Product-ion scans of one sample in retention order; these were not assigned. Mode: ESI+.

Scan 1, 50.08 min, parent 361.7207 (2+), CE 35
214.5660 | 1000
252.6437 | 609
258.5269 | 188
269.2269 | 710
274.6537 | 167
280.5951 | 307
294.0957 | 301
296.4698 | 249
298.2111 | 160
301.0284 | 441
315.1763 | 169
319.3872 | 244
323.0371 | 183
325.2493 | 153
328.8972 | 503
333.1150 | 332
340.5361 | 251
343.2991 | 406
344.2157 | 193
402.3598 | 189
532.3348 | 200
559.1616 | 145

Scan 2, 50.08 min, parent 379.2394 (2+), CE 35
165.0420 | 129
185.1461 | 80
212.7752 | 88
217.1831 | 307
233.2302 | 133
240.9999 | 83
253.1016 | 72
277.2474 | 113
286.8822 | 70
295.1608 | 271
303.1087 | 115
308.2849 | 84
320.1297 | 67
321.4039 | 79
323.1482 | 203
335.8875 | 299
337.1855 | 217
338.9502 | 87
347.1644 | 59
350.3281 | 95
351.1463 | 184
361.1694 | 1000

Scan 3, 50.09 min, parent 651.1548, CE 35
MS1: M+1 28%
271.0779 | 1000
272.0433 | 624
433.0215 | 33
434.0212 | 47
475.0706 | 22
476.1541 | 33
519.1558 | 377
520.0906 | 628
565.2786 | 43
566.1525 | 55

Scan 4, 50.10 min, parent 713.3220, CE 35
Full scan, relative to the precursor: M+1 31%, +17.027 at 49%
303.0700 | 217
319.2377 | 222
329.3530 | 272
385.4189 | 283
393.3030 | 188
408.8557 | 196
410.0637 | 159
467.0515 | 167
533.3465 | 396
537.6318 | 254
549.1651 | 264
550.4070 | 441
551.5494 | 1000
581.4164 | 285
584.2599 | 806
610.8769 | 171
613.3002 | 167
651.5248 | 485
659.5139 | 203
669.5848 | 422
695.2596 | 502
703.6663 | 402

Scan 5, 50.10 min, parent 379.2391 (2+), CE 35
135.0359 | 81
159.1911 | 63
199.2332 | 88
231.0511 | 133
259.1586 | 95
275.6360 | 78
277.2622 | 113
280.1732 | 78
286.6540 | 69
295.2751 | 169
305.3566 | 87
309.1316 | 177
310.9043 | 64
319.3708 | 76
322.5645 | 89
333.1076 | 65
335.3377 | 108
337.3915 | 102
351.0100 | 100
352.1836 | 88
361.2595 | 1000
362.1479 | 64

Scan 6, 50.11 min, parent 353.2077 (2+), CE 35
198.8299 | 208
214.9548 | 109
247.3195 | 114
253.3686 | 83
257.0550 | 86
267.2848 | 135
276.6535 | 153
283.2722 | 165
293.3069 | 352
294.1560 | 93
298.1230 | 56
305.1488 | 67
306.3444 | 197
307.2811 | 206
310.1410 | 55
315.1981 | 57
317.2871 | 55
321.1981 | 490
325.4412 | 486
335.3520 | 1000
338.1523 | 133
344.0408 | 118

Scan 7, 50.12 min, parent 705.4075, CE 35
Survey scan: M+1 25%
271.0619 | 1000
278.9818 | 251
330.8326 | 154
385.1725 | 149
433.1607 | 608
451.3057 | 174
457.0211 | 220
469.4142 | 143
486.8804 | 301
529.4586 | 862
551.4081 | 193
572.7217 | 599
619.3661 | 201
624.0224 | 158
633.3273 | 218
643.9168 | 217
650.9793 | 204
661.3193 | 286
674.6232 | 157
675.4282 | 245
678.4108 | 411
687.3665 | 688

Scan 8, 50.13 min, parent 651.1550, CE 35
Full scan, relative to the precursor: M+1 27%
271.0495 | 1000
272.0789 | 691
403.2064 | 23
433.0602 | 42
434.0988 | 48
476.1743 | 29
519.1072 | 411
520.0888 | 660
565.0536 | 39
566.1334 | 61

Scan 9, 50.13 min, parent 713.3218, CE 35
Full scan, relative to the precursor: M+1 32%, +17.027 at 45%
251.1158 | 208
273.0884 | 673
379.3867 | 395
411.1979 | 203
427.2161 | 325
443.3801 | 249
452.3824 | 394
469.5357 | 226
515.9446 | 255
533.2658 | 1000
537.1345 | 398
549.2058 | 995
551.4725 | 330
581.1642 | 689
639.2493 | 285
645.2656 | 477
653.0396 | 324
665.2123 | 249
683.2910 | 238
685.1574 | 398
695.1866 | 572
696.5100 | 519

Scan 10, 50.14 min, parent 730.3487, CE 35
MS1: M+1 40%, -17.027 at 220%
349.3162 | 479
386.2951 | 96
565.1916 | 397
566.5996 | 279
568.7943 | 532
573.1990 | 619
577.6569 | 162
591.3121 | 569
598.1739 | 499
599.5571 | 201
600.8302 | 278
608.2266 | 318
610.4618 | 207
670.0768 | 390
684.4256 | 634
686.1198 | 1000
694.4256 | 414
701.1427 | 251
712.4869 | 830
713.1016 | 373

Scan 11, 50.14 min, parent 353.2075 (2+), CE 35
142.0458 | 121
152.9995 | 338
162.2432 | 312
201.2740 | 110
209.1280 | 91
229.2070 | 112
245.1675 | 183
247.2152 | 126
261.2434 | 162
278.2188 | 107
290.0179 | 192
291.1891 | 95
293.2182 | 528
295.0735 | 450
310.0798 | 96
311.0898 | 222
321.2196 | 645
322.1868 | 149
325.2064 | 251
335.2888 | 1000
336.3713 | 248
337.9832 | 294

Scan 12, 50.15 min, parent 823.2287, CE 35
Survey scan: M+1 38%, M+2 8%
271.0320 | 598
272.1414 | 402
433.0436 | 51
434.1272 | 53
476.0855 | 23
519.1301 | 599
520.0691 | 1000
558.1862 | 29
575.5112 | 43
576.2277 | 83
806.2372 | 49

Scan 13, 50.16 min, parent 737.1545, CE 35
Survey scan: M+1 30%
271.0473 | 1000
433.1841 | 30
475.1948 | 25
489.1377 | 43
519.1318 | 390
605.1830 | 109
651.1964 | 69

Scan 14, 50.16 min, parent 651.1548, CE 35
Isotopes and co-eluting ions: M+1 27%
187.9839 | 21
270.9916 | 985
272.0726 | 601
273.1407 | 521
297.2191 | 33
433.1273 | 49
434.3437 | 25
435.4671 | 43
477.2190 | 89
485.1917 | 21
503.0052 | 25
519.0131 | 140
520.0377 | 248
521.1212 | 1000
565.1027 | 21
566.5623 | 54
567.2267 | 74

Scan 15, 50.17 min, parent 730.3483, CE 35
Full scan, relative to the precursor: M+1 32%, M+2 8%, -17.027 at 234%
275.1430 | 195
410.0151 | 200
422.1426 | 126
433.2454 | 181
434.1024 | 145
466.2153 | 234
470.2564 | 133
482.1190 | 174
508.4866 | 123
526.6339 | 271
537.2542 | 144
550.8821 | 159
565.2703 | 249
566.5040 | 181
596.5434 | 141
598.3694 | 193
609.2337 | 124
644.2088 | 138
670.2737 | 290
684.0892 | 140
701.5088 | 117
712.2955 | 1000

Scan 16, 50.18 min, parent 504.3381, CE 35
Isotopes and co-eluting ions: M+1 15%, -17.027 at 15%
146.9850 | 445
161.0405 | 34
177.1850 | 48
190.9369 | 186
209.1403 | 20
234.2323 | 69
235.0216 | 154
265.0475 | 53
278.9421 | 132
297.2235 | 24
309.2265 | 36
322.8190 | 163
341.3015 | 22
366.9604 | 106
385.1915 | 54
399.1340 | 26
411.1072 | 40
455.1007 | 31
459.0457 | 29
487.0709 | 1000

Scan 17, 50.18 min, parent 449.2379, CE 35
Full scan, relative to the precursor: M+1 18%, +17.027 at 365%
203.1453 | 42
210.9677 | 33
237.2241 | 30
239.1522 | 35
269.1502 | 37
287.1599 | 1000
303.2700 | 28
315.7762 | 31
317.1410 | 92
326.2823 | 52
347.2497 | 38
356.1703 | 43
361.1006 | 42
369.0343 | 50
381.0361 | 70
399.0605 | 217
404.6552 | 27
419.1442 | 36
421.0257 | 52
431.1596 | 646
432.2568 | 86
440.1009 | 43

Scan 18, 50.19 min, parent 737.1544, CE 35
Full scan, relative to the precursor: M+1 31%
271.0476 | 1000
433.0701 | 30
489.2095 | 28
519.0890 | 377
605.0847 | 226
651.0342 | 77

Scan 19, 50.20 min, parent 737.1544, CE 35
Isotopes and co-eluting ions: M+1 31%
271.0433 | 1000
272.0832 | 263
433.0864 | 32
475.1472 | 21
489.1111 | 27
519.0685 | 367
520.0980 | 166
605.1136 | 194
606.1016 | 111
651.0779 | 76
652.0925 | 44

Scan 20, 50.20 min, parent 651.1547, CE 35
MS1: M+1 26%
234.8072 | 36
271.0717 | 1000
272.0491 | 591
273.1065 | 517
405.1269 | 20
434.2114 | 33
435.0906 | 41
475.2206 | 23
477.0094 | 63
482.7849 | 22
519.0914 | 160
520.2474 | 317
521.2162 | 973
566.9974 | 115

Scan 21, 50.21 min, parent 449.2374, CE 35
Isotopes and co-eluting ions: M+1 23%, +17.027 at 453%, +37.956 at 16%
273.0429 | 39
287.1749 | 1000
291.1020 | 41
309.1498 | 41
313.1169 | 49
317.1645 | 272
324.3264 | 117
325.2213 | 37
368.0812 | 45
371.3099 | 34
375.1020 | 82
397.6806 | 35
399.0984 | 259
400.2379 | 45
403.1541 | 47
404.2516 | 39
405.3643 | 46
407.3755 | 40
421.3097 | 82
424.7856 | 74
431.2551 | 269
439.7447 | 76

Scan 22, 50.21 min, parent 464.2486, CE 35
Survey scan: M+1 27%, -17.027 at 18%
135.0984 | 178
152.8852 | 185
165.1010 | 99
201.1572 | 117
213.1039 | 123
219.1376 | 130
231.1328 | 193
237.1118 | 147
249.0841 | 528
254.9864 | 485
258.7922 | 110
267.1054 | 571
279.1589 | 239
285.0816 | 1000
294.8674 | 194
301.1909 | 160
302.2449 | 199
315.1503 | 382
332.3406 | 99
392.9687 | 102
446.2922 | 190
447.1575 | 288

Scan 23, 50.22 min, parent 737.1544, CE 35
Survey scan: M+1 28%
271.0362 | 1000
272.0625 | 268
433.1670 | 29
489.1924 | 26
519.1034 | 341
520.0927 | 166
605.1089 | 258
606.1736 | 151
651.0866 | 74
652.1574 | 42

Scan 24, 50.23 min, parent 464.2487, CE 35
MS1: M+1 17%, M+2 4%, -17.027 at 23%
135.0225 | 165
137.0633 | 122
152.9980 | 185
200.9632 | 130
213.1500 | 101
219.0911 | 146
231.1330 | 327
237.0646 | 162
249.1465 | 486
255.0740 | 524
267.0235 | 569
269.2179 | 134
279.2157 | 179
285.1216 | 1000
295.0870 | 122
297.0565 | 128
301.1229 | 172
302.2114 | 308
315.1712 | 411
332.1749 | 157
446.1328 | 156
447.0128 | 400

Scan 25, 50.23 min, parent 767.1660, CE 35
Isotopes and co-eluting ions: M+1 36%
258.0537 | 55
286.0997 | 29
301.0743 | 1000
463.1641 | 56
505.2219 | 48
519.1418 | 75
531.1050 | 22
549.1567 | 585
681.1469 | 227
723.1674 | 38
749.1301 | 51

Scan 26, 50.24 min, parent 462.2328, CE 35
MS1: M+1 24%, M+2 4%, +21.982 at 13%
133.0578 | 156
144.9494 | 135
146.9733 | 93
151.0713 | 308
175.1038 | 384
200.8707 | 89
206.9543 | 103
216.9838 | 272
247.1346 | 314
265.1382 | 1000
277.1037 | 159
282.3312 | 350
283.1107 | 821
293.9173 | 102
295.0350 | 129
312.9460 | 361
409.0009 | 464
423.8423 | 83
426.2450 | 365
427.1668 | 85
444.1473 | 734
445.3210 | 254

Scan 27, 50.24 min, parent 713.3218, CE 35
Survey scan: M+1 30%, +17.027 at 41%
204.1023 | 108
333.2495 | 194
421.3125 | 159
440.2054 | 105
459.3385 | 128
466.4274 | 113
518.9885 | 213
534.0574 | 204
538.3225 | 109
552.0770 | 1000
582.4510 | 98
611.8536 | 309
640.2424 | 228
641.3397 | 105
645.3480 | 154
652.2396 | 159
669.2986 | 164
670.5739 | 102
679.2667 | 177
696.4092 | 893
697.6907 | 360
704.7865 | 108

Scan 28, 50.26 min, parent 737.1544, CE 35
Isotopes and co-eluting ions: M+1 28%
271.0977 | 1000
272.0862 | 681
273.0521 | 416
433.0837 | 24
434.0304 | 23
435.0980 | 33
490.1407 | 23
491.2369 | 26
519.0780 | 156
520.1566 | 200
521.1763 | 369
563.1494 | 23
605.0683 | 119
606.1467 | 237
607.1234 | 633
652.3237 | 51
653.1886 | 95
721.1080 | 30

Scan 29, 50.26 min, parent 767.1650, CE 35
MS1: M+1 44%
258.1153 | 45
286.1695 | 30
301.0651 | 1000
343.1882 | 22
462.9968 | 65
505.1797 | 61
519.2174 | 67
531.1055 | 23
549.1538 | 600
680.5208 | 22
681.1904 | 202
723.0912 | 43
748.5261 | 25
749.1996 | 37

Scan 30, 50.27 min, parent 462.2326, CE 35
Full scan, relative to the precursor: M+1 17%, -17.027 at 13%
133.1327 | 105
147.1234 | 68
151.0958 | 188
175.0538 | 286
199.1919 | 61
211.2581 | 50
217.0370 | 193
247.1035 | 100
259.1804 | 64
265.1160 | 1000
283.1930 | 579
295.0306 | 213
301.2919 | 50
311.9130 | 69
312.7782 | 169
315.2162 | 66
328.1514 | 81
408.9538 | 206
426.9090 | 102
444.1582 | 242
445.0508 | 161
445.9632 | 78

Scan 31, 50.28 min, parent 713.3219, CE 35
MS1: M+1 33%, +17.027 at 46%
311.2028 | 130
505.2047 | 116
515.3209 | 188
516.3687 | 128
531.3641 | 103
533.3163 | 206
534.1175 | 122
536.2808 | 138
542.6506 | 85
552.2157 | 319
552.8398 | 123
569.5345 | 127
582.2391 | 89
598.5068 | 277
625.9315 | 105
647.5239 | 190
648.4644 | 186
670.3436 | 657
678.3724 | 258
696.2726 | 1000
697.7354 | 169
699.1817 | 292

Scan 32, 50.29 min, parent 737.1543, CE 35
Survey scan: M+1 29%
271.0259 | 1000
272.0458 | 753
273.1035 | 450
404.1772 | 23
432.8539 | 27
434.1450 | 21
435.1132 | 23
477.2631 | 23
491.1473 | 23
519.0567 | 146
520.1007 | 184
521.1376 | 373
563.1334 | 26
605.1550 | 120
606.2825 | 344
607.1998 | 699
652.4295 | 42
653.1620 | 84
721.1324 | 35

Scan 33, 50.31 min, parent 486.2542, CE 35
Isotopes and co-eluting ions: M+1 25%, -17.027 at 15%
158.9351 | 39
162.9783 | 204
267.0381 | 25
281.2891 | 21
285.2036 | 23
293.1321 | 31
302.7703 | 102
309.7574 | 31
315.3872 | 24
320.7619 | 1000
324.2675 | 21
338.2184 | 197
338.9845 | 918
342.0551 | 20
384.1604 | 39
412.3686 | 27
450.3770 | 35
452.2198 | 25
453.2000 | 20
468.1354 | 283
468.9837 | 83
477.0844 | 25

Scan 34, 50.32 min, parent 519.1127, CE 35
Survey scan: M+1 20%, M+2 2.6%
271.0717 | 1000
433.1288 | 211
475.1672 | 32
501.0689 | 24

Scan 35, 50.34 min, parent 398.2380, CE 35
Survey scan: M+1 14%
172.9823 | 33
191.1626 | 48
235.1441 | 48
302.0288 | 21
318.2575 | 24
323.1921 | 33
334.9252 | 28
354.7046 | 31
368.1743 | 21
380.4527 | 325
381.1320 | 1000

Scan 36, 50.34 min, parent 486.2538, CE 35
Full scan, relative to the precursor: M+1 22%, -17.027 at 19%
144.9854 | 49
158.8792 | 28
162.9674 | 210
284.8190 | 21
292.7010 | 126
302.6691 | 45
320.1956 | 142
320.9411 | 1000
339.0851 | 465
355.9816 | 30
357.2609 | 35
383.9017 | 21
396.1779 | 26
397.8535 | 23
414.2394 | 28
426.0856 | 45
440.2856 | 21
450.4668 | 68
468.2035 | 315
469.2044 | 48

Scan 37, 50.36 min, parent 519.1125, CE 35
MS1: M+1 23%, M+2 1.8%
271.0889 | 1000
272.0912 | 976
433.2220 | 202
434.0862 | 273
475.1516 | 23
476.2040 | 57
502.1528 | 53

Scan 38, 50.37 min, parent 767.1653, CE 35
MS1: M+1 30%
229.1186 | 40
256.9079 | 21
258.0486 | 83
259.0155 | 53
285.9578 | 36
287.2335 | 34
301.0912 | 997
302.1061 | 1000
463.0679 | 33
464.0637 | 64
505.3319 | 44
506.2712 | 41
520.2129 | 67
532.1542 | 22
549.1054 | 342
550.2253 | 848
681.9955 | 431
724.0977 | 72
749.7350 | 31
750.3805 | 69

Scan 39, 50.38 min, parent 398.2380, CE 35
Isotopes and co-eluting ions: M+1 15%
157.0013 | 27
187.0283 | 24
190.8184 | 22
213.0443 | 50
230.9964 | 21
235.1025 | 61
255.2201 | 23
256.2606 | 36
279.1875 | 32
281.1658 | 32
295.2320 | 27
322.9366 | 61
334.2235 | 31
335.1978 | 24
352.3486 | 43
357.0286 | 39
364.1740 | 25
371.3380 | 47
379.3457 | 25
380.9930 | 1000
381.8388 | 47
383.0588 | 24

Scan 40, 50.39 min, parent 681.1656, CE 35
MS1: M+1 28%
258.0546 | 22
286.0683 | 101
301.1217 | 1000
463.1259 | 46
505.2076 | 31
549.0478 | 472
595.0793 | 49

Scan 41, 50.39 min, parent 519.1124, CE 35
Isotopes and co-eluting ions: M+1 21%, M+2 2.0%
271.1612 | 812
272.1020 | 1000
433.0503 | 94
434.0786 | 322
476.1102 | 56
502.2202 | 45

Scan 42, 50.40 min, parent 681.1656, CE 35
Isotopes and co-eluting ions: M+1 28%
258.0862 | 25
286.0535 | 90
301.1470 | 1000
302.1976 | 138
433.1399 | 21
463.0869 | 44
505.0911 | 31
549.1530 | 491
550.0878 | 110
595.0355 | 67

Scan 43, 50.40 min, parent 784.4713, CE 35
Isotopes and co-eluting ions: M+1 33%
234.8549 | 203
278.9846 | 225
309.3035 | 23
321.1720 | 24
322.9633 | 174
367.0071 | 177
411.0097 | 130
453.2461 | 34
454.9653 | 95
498.6989 | 47
541.2421 | 35
543.0384 | 72
586.9931 | 82
619.0903 | 26
631.0256 | 108
663.0579 | 43
705.2383 | 23
707.0439 | 50
748.4803 | 168
749.1768 | 1000
765.6380 | 20
766.3174 | 48

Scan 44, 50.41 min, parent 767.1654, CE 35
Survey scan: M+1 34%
229.1014 | 38
257.3032 | 33
258.0759 | 108
259.0964 | 72
286.3491 | 44
287.1453 | 47
301.0512 | 1000
302.1147 | 915
463.0608 | 35
464.1641 | 71
505.1801 | 28
506.1231 | 82
519.1573 | 47
520.2356 | 72
532.1425 | 36
549.0764 | 319
550.1252 | 905
681.2056 | 97
682.1643 | 381
724.0028 | 74
749.4576 | 48
750.2401 | 96

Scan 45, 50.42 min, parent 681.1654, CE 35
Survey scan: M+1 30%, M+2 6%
258.0590 | 24
286.1174 | 98
287.1937 | 21
301.0966 | 1000
302.0684 | 284
463.0754 | 38
464.1384 | 20
505.0668 | 37
549.1292 | 475
550.1408 | 193
595.0605 | 62
596.0853 | 24

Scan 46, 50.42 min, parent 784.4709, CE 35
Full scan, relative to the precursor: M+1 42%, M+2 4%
234.9549 | 179
278.9452 | 191
321.1469 | 22
322.9441 | 147
367.0764 | 157
410.9888 | 98
455.0239 | 77
499.0410 | 45
542.8121 | 55
587.2123 | 31
630.9517 | 53
662.9067 | 30
706.8701 | 49
748.9936 | 1000

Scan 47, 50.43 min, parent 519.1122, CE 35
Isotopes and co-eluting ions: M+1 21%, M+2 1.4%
271.0748 | 917
272.0836 | 695
273.0907 | 1000
433.0724 | 60
434.0983 | 84
435.1677 | 416
477.1916 | 71
503.0926 | 73

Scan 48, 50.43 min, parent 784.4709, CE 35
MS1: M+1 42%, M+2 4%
234.9801 | 172
236.0390 | 44
278.9167 | 164
279.9338 | 91
323.0428 | 158
324.0446 | 87
367.1158 | 91
368.0128 | 108
411.1868 | 73
412.0825 | 64
455.1166 | 45
456.0663 | 92
544.0978 | 91
623.1965 | 54
631.3825 | 43
632.2361 | 61
664.0027 | 60
706.9654 | 44
708.0336 | 39
749.3334 | 447
750.1391 | 1000
767.0757 | 52

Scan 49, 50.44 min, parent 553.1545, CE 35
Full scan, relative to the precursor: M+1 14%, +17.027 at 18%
223.1074 | 399
226.8563 | 145
251.2192 | 1000
305.0145 | 340
315.1874 | 165
366.0617 | 109
383.4564 | 152
390.9755 | 132
418.1650 | 128
452.3497 | 107
470.3616 | 195
477.1722 | 107
485.3378 | 151
490.5049 | 196
493.1193 | 142
507.4307 | 193
508.0956 | 116
517.4233 | 125
520.3334 | 307
524.5522 | 225
534.3325 | 815
544.1846 | 235

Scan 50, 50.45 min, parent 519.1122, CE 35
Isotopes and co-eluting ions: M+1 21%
271.0884 | 947
272.0657 | 783
273.1023 | 1000
433.0530 | 63
434.2300 | 134
435.0970 | 458
477.0865 | 95
503.0456 | 73

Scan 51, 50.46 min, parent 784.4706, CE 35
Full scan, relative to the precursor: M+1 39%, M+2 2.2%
234.9906 | 136
236.0018 | 52
278.8657 | 137
279.9894 | 60
322.3462 | 56
323.1731 | 72
324.0887 | 33
367.0101 | 125
368.1317 | 58
410.4482 | 25
411.2199 | 70
412.0735 | 59
455.0418 | 31
456.0342 | 51
500.0620 | 25
543.3763 | 38
631.2020 | 35
632.1802 | 79
664.0642 | 32
707.7667 | 36
748.9776 | 74
750.1108 | 1000

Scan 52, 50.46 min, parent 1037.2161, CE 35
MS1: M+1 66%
422.1525 | 204
466.3775 | 280
519.0635 | 171
525.2826 | 175
540.6206 | 111
553.5316 | 123
680.1505 | 275
681.2976 | 690
749.6777 | 177
810.4896 | 134
811.9250 | 533
824.1410 | 210
857.4386 | 673
860.6034 | 424
866.8422 | 1000
872.9098 | 682
875.1821 | 910
904.9598 | 111
992.6772 | 252
993.3491 | 959
1001.6157 | 169
1019.4946 | 865

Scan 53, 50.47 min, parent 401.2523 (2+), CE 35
135.1971 | 150
187.9488 | 211
199.6330 | 186
226.2180 | 254
272.2792 | 530
299.9954 | 629
311.4058 | 198
321.0225 | 78
322.8886 | 126
344.7072 | 240
353.9453 | 223
357.4011 | 571
369.0586 | 162
371.1920 | 138
373.4122 | 331
382.6049 | 1000
383.2797 | 133
386.3526 | 138
387.0767 | 258

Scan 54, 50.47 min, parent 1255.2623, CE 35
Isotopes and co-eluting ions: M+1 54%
489.0970 | 314
720.6221 | 1000
830.4147 | 536
1049.2483 | 966
1167.0284 | 778
1169.1711 | 833
1210.1650 | 832
1225.9995 | 980
1237.3094 | 792

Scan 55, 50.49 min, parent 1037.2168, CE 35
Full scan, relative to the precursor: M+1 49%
415.1838 | 316
455.4028 | 242
521.0189 | 1000
569.0911 | 662
593.2583 | 256
620.7606 | 124
735.5410 | 301
789.5010 | 453
844.5616 | 209
857.4293 | 542
874.5017 | 274
875.4142 | 380
947.8628 | 342
955.8918 | 967
1004.8752 | 242
1018.4375 | 138
1019.7395 | 269

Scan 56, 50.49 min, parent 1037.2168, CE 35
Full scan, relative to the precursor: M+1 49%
406.1483 | 331
434.4374 | 193
484.5138 | 119
513.3839 | 269
515.2997 | 316
533.6246 | 405
534.5948 | 112
557.2683 | 177
624.3613 | 247
652.9159 | 193
688.3081 | 353
777.9313 | 123
805.8871 | 205
844.0756 | 160
876.5663 | 299
892.1254 | 134
898.4012 | 328
904.4602 | 293
917.4762 | 287
965.8245 | 1000
1018.8774 | 240
1019.5292 | 193

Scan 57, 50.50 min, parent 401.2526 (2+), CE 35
161.2371 | 176
198.1823 | 200
205.0467 | 319
211.3503 | 667
216.1449 | 201
231.1617 | 201
242.7587 | 191
261.1895 | 193
267.4694 | 163
293.3964 | 150
312.3402 | 522
341.2685 | 148
342.3909 | 305
355.3758 | 500
373.3750 | 150
374.2076 | 287
383.0965 | 889
383.9995 | 795
386.0085 | 155
391.8236 | 1000
530.9970 | 314
550.3583 | 558

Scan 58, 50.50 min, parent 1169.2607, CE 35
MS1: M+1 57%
561.6141 | 279
681.6692 | 397
879.3403 | 536
899.5797 | 658
960.6177 | 1000
1004.3850 | 480
1091.1677 | 515
1125.0441 | 396
1150.8334 | 309

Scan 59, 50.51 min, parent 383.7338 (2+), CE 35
192.5984 | 188
214.5818 | 741
234.9513 | 170
236.4971 | 1000
249.0730 | 215
252.6239 | 196
258.3298 | 256
261.1428 | 633
274.5969 | 318
280.0105 | 173
280.6267 | 521
288.1697 | 195
309.1851 | 245
323.7136 | 175
324.8898 | 475
326.1147 | 420
343.1995 | 172
356.1483 | 454
362.5885 | 274
365.1607 | 753
366.2997 | 593
375.0349 | 337

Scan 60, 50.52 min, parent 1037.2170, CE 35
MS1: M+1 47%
399.0672 | 248
490.2669 | 147
502.2339 | 135
519.2089 | 373
573.8617 | 189
713.6453 | 250
728.0240 | 288
731.1329 | 208
733.9297 | 156
758.5349 | 189
769.2878 | 217
774.4939 | 182
795.4308 | 312
835.1377 | 170
843.9626 | 170
856.7139 | 1000
857.5312 | 484
862.7208 | 173
994.0953 | 175
1005.4792 | 500
1019.5457 | 446
1020.5918 | 137

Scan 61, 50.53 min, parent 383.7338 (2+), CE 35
146.9062 | 339
189.0945 | 160
190.8089 | 239
195.1425 | 209
214.5360 | 615
226.8703 | 257
236.5718 | 616
248.9942 | 522
261.1796 | 401
274.5455 | 582
279.3508 | 355
280.5049 | 472
325.0704 | 1000
326.0843 | 366
341.1520 | 175
343.0577 | 515
355.1001 | 256
355.8727 | 291
362.6208 | 455
365.2627 | 701
366.3348 | 447
374.9394 | 240

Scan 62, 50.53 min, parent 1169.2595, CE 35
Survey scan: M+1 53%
564.2993 | 808
576.0990 | 316
843.6093 | 535
899.5331 | 417
948.5214 | 317
982.6781 | 835
1083.2767 | 531
1124.5793 | 1000
1151.6622 | 333

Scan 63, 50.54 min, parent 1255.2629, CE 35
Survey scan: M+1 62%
432.9379 | 538
458.9950 | 994
538.1812 | 684
575.2095 | 383
875.3241 | 560
999.2296 | 538
1004.5975 | 508
1006.4520 | 445
1036.8639 | 630
1049.0275 | 1000
1120.7737 | 415
1145.2644 | 355
1210.8391 | 539
1219.5594 | 496

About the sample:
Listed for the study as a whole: Petroselinum crispum, blank sample
Mass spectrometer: LTQ-FT (Thermo Fisher Scientific)
Run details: organism: Petroselinum crispum; treatment: greenhouse grown; cultivar: Paramount
Title: LC-MS analysis of parsley
